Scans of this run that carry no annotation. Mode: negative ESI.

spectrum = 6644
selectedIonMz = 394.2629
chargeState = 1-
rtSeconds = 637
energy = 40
         M/Z    rel. int.
     59.0128           42
     61.9871          100
     89.0845           13
    282.8758           14
    301.7998           29
    307.0622           14

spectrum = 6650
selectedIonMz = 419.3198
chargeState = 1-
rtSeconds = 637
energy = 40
         M/Z    rel. int.
     57.9588           35
     59.0127          100
     61.0324           32
     78.9743           37
    301.7902           67

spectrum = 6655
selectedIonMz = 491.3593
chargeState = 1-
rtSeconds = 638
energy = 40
         M/Z    rel. int.
     70.5935           35
     84.7657           32
     95.0354           33
    301.7843          100
    468.9542           35

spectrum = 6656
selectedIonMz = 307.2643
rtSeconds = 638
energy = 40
         M/Z    rel. int.
     96.9586           13
    301.7902           18
    307.2636          100

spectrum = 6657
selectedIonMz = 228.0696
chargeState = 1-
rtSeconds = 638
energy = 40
         M/Z    rel. int.
     65.9255           10
     92.0494           18
    117.9919            9
    141.0003           28
    156.0118           88
    228.0696          100

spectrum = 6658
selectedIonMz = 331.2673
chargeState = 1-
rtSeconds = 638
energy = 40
         M/Z    rel. int.
    133.1391            9
    133.8305            8
    295.2468           15
    309.7037            8
    313.2581           26
    331.2672          100

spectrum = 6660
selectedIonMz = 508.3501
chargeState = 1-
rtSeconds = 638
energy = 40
         M/Z    rel. int.
     59.0125           20
     61.9869          100
    193.1451           19
    301.7784           42
    301.8135           20
    334.8951           20
    442.3499           21

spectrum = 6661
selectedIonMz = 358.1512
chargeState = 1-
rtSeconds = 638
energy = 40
         M/Z    rel. int.
     59.0126          100
     81.0941           25
    184.0443           47
    298.1301           46
    317.7666           24

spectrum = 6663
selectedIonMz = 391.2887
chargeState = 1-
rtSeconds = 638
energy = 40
         M/Z    rel. int.
     59.0125          100

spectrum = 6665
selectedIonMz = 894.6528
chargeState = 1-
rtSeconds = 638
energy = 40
         M/Z    rel. int.
    145.0427           31
    301.8099          100
    596.2917           33
    646.8297           33
    738.7761           32

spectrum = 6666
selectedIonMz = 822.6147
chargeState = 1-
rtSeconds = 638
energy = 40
         M/Z    rel. int.
     61.9870          100
     69.9792            7
    301.7984           10
    540.8677            7
    649.8905            8

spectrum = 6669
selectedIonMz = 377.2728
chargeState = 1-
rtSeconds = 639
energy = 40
         M/Z    rel. int.
     54.9177           43
     61.9873           54
     69.0133           52
    218.0982           62
    275.2059           58
    301.8023          100

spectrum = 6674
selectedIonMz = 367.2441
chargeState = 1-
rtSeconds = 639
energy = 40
         M/Z    rel. int.
     61.9871           69
    158.2034           65
    176.8117           62
    253.0162           72
    301.7929          100
    331.9467           60

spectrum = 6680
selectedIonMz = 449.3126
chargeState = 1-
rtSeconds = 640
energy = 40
         M/Z    rel. int.
     61.1688           95
    145.5452          100
    384.3554           99

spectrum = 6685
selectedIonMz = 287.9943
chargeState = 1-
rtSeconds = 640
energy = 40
         M/Z    rel. int.
     59.0125          100
     61.9871            5
    203.9736            7
    227.9733           10

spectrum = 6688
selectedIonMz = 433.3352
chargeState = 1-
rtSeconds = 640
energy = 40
         M/Z    rel. int.
     59.0125          100
     61.9871           17
    301.8035           17
    405.8077           14
    416.4622           14

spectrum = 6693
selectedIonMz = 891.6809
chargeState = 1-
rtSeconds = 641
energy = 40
         M/Z    rel. int.
     82.1171           33
    107.1418           34
    301.8008           53
    313.7628           37
    483.9122           34
    699.5621          100
    741.6138           44
    831.6541           47

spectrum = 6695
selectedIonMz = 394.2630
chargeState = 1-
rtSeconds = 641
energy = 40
         M/Z    rel. int.
     59.0125           28
     61.9870          100
     94.0502           12
    301.7732           13
    301.8053           17
    309.1750           14
    312.1724           20
    330.2656           10
    337.3397           11

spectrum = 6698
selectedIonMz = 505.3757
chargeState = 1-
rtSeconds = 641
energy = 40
         M/Z    rel. int.
     59.0125          100
     61.9872            3
     93.0160            3
    301.7936            6
    445.3564            9

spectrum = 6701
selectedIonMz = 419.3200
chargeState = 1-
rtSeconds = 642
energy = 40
         M/Z    rel. int.
     59.0127          100
     61.9872           36
    103.9872           25
    139.9621           21
    234.8592           24
    255.2344           29
    276.8106           25
    392.1904           24

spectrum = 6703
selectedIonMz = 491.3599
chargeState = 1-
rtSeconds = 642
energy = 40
         M/Z    rel. int.
     53.3059           49
     54.5859           54
     67.8100           58
     86.8464           54
     89.2537           52
     90.4372           51
    170.3619           61
    301.7834          100

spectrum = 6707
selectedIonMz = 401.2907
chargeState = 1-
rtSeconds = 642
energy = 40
         M/Z    rel. int.
     57.9374           79
     82.0393           72
    168.0048           78
    185.8981          100
    301.8069           83

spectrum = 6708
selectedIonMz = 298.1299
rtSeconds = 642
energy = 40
         M/Z    rel. int.
     52.9530            6
     60.9738           41
    164.0165            8
    166.0324           21
    168.8424            6
    183.0129            8
    184.0426          100

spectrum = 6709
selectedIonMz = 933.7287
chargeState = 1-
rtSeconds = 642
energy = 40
         M/Z    rel. int.
    133.0078           21
    147.9238           21
    301.7871           48
    741.6090          100
    873.7135           24

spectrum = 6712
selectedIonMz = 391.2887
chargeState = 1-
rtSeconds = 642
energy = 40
         M/Z    rel. int.
     59.0125          100
    331.2668            2

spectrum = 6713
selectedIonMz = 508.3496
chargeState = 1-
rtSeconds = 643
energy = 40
         M/Z    rel. int.
     59.0125           23
     61.9870          100
     67.9265           19
    301.7812           38
    301.8165           33
    335.1115           25
    389.7989           22

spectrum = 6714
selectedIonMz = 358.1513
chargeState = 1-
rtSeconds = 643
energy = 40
         M/Z    rel. int.
     59.0125          100
     88.1037           22
    153.1937           17
    166.0323           20
    184.0430           57
    185.8807           16
    298.1284           30
    301.7671           28
    301.8094           69

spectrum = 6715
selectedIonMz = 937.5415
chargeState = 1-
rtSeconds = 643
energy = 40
         M/Z    rel. int.
     99.2587           82
    103.4567           75
    103.6310           77
    118.0770           79
    159.8129          100
    176.7804           94
    193.0159           91

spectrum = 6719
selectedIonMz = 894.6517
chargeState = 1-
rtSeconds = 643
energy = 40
         M/Z    rel. int.
     71.2831           44
     83.9982           52
     87.1308           44
     87.6430           41
    135.4243           48
    263.1367           46
    301.7957          100

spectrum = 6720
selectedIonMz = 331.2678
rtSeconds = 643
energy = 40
         M/Z    rel. int.
     68.0142            7
     85.9861            6
    237.7816            7
    295.2464           12
    301.8026            7
    313.2567           16
    322.9344            6
    331.2668          100

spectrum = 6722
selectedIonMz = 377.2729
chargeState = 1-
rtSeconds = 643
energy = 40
         M/Z    rel. int.
     61.9873           31
     81.0671           34
    115.1114           32
    213.1213           36
    301.8003          100

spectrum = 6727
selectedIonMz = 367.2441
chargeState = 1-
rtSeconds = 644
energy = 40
         M/Z    rel. int.
     50.0506           50
     61.9874           62
    109.9974           52
    207.0461           54
    301.7931          100

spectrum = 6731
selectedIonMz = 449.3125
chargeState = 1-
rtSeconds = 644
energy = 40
         M/Z    rel. int.
     71.7849           43
     77.4855           41
    183.7497           44
    199.0638           57
    222.5352           50
    301.7996          100

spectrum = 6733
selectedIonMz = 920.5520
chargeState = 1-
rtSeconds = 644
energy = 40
         M/Z    rel. int.
    115.9199           67
    301.7892           65
    320.9643           63
    355.8127           64
    742.6107          100

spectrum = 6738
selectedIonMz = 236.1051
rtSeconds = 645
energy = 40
         M/Z    rel. int.
     61.9873           27
     92.0368           13
     98.0884           16
    177.0913           37
    185.0875           16
    192.1150           37
    219.0236           16
    236.1047          100

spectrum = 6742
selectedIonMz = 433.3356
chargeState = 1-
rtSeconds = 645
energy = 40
         M/Z    rel. int.
     59.0125          100
    178.8103           13
    301.7935           21
    334.7559           12

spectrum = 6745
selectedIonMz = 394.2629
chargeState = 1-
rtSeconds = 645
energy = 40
         M/Z    rel. int.
     59.0128           28
     61.9871          100
     82.9894           13
    130.0783           14
    301.7987           36
    312.1714           17

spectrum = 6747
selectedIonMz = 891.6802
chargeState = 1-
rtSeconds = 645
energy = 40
         M/Z    rel. int.
    138.9850           29
    232.0494           31
    301.7953           33
    479.5790           37
    603.5253           32
    699.5555          100
    741.6041           77
    801.3906           35
    831.6708           38

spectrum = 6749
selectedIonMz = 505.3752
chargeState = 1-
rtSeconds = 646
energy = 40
         M/Z    rel. int.
     59.0125          100
    152.0582            3
    223.0421            2
    226.9713            3
    301.7773            5
    445.3540            7

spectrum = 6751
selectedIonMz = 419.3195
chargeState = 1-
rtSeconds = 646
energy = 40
         M/Z    rel. int.
     55.0385           26
     59.0127          100
     61.9870           32
    128.8975           27
    177.8230           26
    301.7991           42

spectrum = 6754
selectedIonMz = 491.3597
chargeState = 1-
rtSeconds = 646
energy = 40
         M/Z    rel. int.
     55.7645           42
     61.0386           36
    101.3621           46
    194.6381           43
    294.4132           47
    301.7955          100
    318.2586           44

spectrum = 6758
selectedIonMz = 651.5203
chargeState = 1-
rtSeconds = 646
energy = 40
         M/Z    rel. int.
     59.0128          100
    243.1517           26
    297.0685           24
    301.7792           37
    355.0319           25
    366.4316           26

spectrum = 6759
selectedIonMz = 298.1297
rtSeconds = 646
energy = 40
         M/Z    rel. int.
     60.9739           36
    166.0326           15
    183.0123            8
    184.0134            8
    184.0426          100

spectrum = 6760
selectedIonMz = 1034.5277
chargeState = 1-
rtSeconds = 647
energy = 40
         M/Z    rel. int.
    115.9196          100
    155.9540           17
    158.9757           20
    255.8568           16
    301.7772           34
    301.8105           24
    539.2908           16

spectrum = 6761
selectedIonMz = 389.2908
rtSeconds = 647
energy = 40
         M/Z    rel. int.
     54.3360           24
     59.0127          100
     67.3709           20
     77.2728           23
     79.1282           24
    118.7476           25
    180.6837           26
    184.5733           24
    301.8012           43

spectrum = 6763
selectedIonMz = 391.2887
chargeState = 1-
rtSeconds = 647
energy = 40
         M/Z    rel. int.
     59.0125          100
    301.7902            2

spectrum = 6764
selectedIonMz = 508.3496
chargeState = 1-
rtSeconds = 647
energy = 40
         M/Z    rel. int.
     59.0124           20
     61.1744           16
     61.9870          100
     72.6226           15
    294.1982           19

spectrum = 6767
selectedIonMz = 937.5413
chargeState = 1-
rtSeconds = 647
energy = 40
         M/Z    rel. int.
     78.0571           48
    189.8653           47
    254.3212           45
    301.7820          100

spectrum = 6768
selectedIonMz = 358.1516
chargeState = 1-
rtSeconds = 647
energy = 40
         M/Z    rel. int.
     59.0125          100
    122.9934           17
    184.0425           53
    294.6935           15
    298.1296           31

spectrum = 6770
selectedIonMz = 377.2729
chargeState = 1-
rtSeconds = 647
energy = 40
         M/Z    rel. int.
     82.8816           54
    262.2426           65
    301.8003          100
    319.1838           63

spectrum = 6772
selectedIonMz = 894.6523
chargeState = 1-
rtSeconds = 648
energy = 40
         M/Z    rel. int.
     73.7752           62
     84.6673           55
    110.4747           58
    301.7991          100
    830.2175           65

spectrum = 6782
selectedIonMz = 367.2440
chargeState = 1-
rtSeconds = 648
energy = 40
         M/Z    rel. int.
     75.1075           42
    142.8463           40
    199.1266           40
    301.7812          100

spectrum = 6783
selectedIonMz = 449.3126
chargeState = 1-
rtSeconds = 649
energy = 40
         M/Z    rel. int.
     53.0662           50
     61.9870           65
    301.7826          100
    399.1224           47
    426.6894           54

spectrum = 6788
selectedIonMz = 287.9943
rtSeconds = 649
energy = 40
         M/Z    rel. int.
     59.0125          100
     71.0556            4
     78.1009            5
    101.0734            5
    203.9719            8
    210.8668            6
    227.9723            8

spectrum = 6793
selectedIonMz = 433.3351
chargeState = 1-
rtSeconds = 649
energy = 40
         M/Z    rel. int.
     59.0125          100
     71.0625           11
    216.0229           12
    365.2112           13

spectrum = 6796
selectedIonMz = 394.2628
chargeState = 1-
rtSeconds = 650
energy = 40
         M/Z    rel. int.
     59.0127           33
     61.9871          100
     79.0564           17
    301.8009           41
    312.1710           21

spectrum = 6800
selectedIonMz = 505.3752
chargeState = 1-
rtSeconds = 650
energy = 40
         M/Z    rel. int.
     59.0125          100
    101.9152            4
    127.0002            4
    301.7900            7
    331.2627            5
    445.3503            7
    472.4951            4

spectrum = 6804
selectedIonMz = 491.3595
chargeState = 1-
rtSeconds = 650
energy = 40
         M/Z    rel. int.
     86.0225           96
    217.7549           87
    301.8060          100
    427.8631           94

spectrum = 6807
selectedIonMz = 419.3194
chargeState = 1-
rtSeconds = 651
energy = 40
         M/Z    rel. int.
     59.0125          100
     61.9872           41
    124.1149           36
    124.9865           33
    268.8233           31
    301.7844           61

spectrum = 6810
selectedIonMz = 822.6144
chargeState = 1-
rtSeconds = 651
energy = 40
         M/Z    rel. int.
     61.9870          100
     72.0596            8
    212.1521            8
    298.8318            8
    783.9691            9

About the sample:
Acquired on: Thermo Q Exactive HF hybrid Orbitrap
Run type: blank
Project: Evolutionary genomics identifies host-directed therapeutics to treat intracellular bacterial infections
